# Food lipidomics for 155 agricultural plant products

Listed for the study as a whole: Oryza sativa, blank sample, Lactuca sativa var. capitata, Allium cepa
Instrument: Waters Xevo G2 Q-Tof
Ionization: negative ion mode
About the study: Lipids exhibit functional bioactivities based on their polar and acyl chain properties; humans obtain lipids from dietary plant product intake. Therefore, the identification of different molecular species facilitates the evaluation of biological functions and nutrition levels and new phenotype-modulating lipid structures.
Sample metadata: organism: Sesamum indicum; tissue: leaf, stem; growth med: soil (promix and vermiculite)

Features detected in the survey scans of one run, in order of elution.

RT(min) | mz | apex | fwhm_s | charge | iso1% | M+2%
6.12 | 729.648 | 1.5e3 | 4 | - | - | -
6.12 | 666.644 | 1.4e3 | 5 | - | - | -
6.12 | 732.632 | 1.2e3 | 5 | 1 | 44 | -
6.13 | 742.658 | 3.0e3 | 5 | 1 | 55 | -
6.14 | 759.645 | 1.3e3 | 3 | 1 | 63 | -
6.14 | 730.640 | 8.4e2 | 5 | - | - | -
6.16 | 589.523 | 2.0e3 | 7 | 1 | 49 | -
6.17 | 876.669 | 9.5e2 | 3 | - | - | -
6.17 | 793.680 | 9.3e2 | 5 | - | - | -
6.18 | 944.743 | 3.2e3 | 8 | - | - | -
6.18 | 876.652 | 1.5e3 | 10 | - | - | -
6.18 | 899.737 | 1.2e3 | 6 | 1 | 65 | -
6.18 | 873.682 | 9.6e2 | 6 | - | - | -
6.18 | 946.757 | 7.8e2 | 6 | - | - | -
6.19 | 859.668 | 2.2e4 | 5 | 1 | 57 | 17
6.19 | 754.659 | 5.9e3 | 5 | 1 | 50 | -
6.19 | 708.651 | 4.1e3 | 5 | 1 | 55 | -
6.19 | 849.640 | 2.9e3 | 5 | 1 | 37 | 37
6.19 | 744.628 | 2.7e3 | 6 | 1 | 57 | 42
6.19 | 724.644 | 1.1e3 | 7 | - | - | -
6.19 | 725.646 | 9.3e2 | 3 | - | - | -
6.19 | 899.748 | 9.1e2 | 6 | 1 | 84 | -
6.20 | 771.648 | 4.5e3 | 5 | 1 | 44 | -
6.20 | 877.672 | 8.4e2 | 3 | - | - | -
6.21 | 868.637 | 2.0e3 | 5 | 1 | 80 | -
6.21 | 945.744 | 1.9e3 | 8 | - | - | -
6.21 | 961.735 | 1.3e3 | 7 | 1 | 47 | -
6.21 | 764.610 | 1.2e3 | 7 | 1 | 78 | -
6.21 | 423.420 | 1.0e3 | 5 | 1 | 35 | -
6.22 | 934.714 | 1.4e3 | 7 | - | - | -
6.22 | 852.643 | 1.2e3 | 10 | - | - | -
6.22 | 898.735 | 1.6e3 | 8 | - | - | -
6.22 | 936.706 | 8.5e2 | 6 | 1 | 81 | -
6.24 | 935.720 | 9.0e2 | 8 | 1 | 82 | 77
6.25 | 178.840 | 9.1e2 | 6 | - | - | -
6.26 | 887.686 | 1.4e3 | 5 | - | - | -
6.28 | 869.561 | 5.5e3 | 5 | 1 | 72 | 27
6.28 | 877.659 | 1.0e3 | 11 | - | - | -
6.28 | 902.676 | 8.4e2 | 6 | - | - | -
6.29 | 885.684 | 7.5e3 | 5 | 1 | 56 | 19
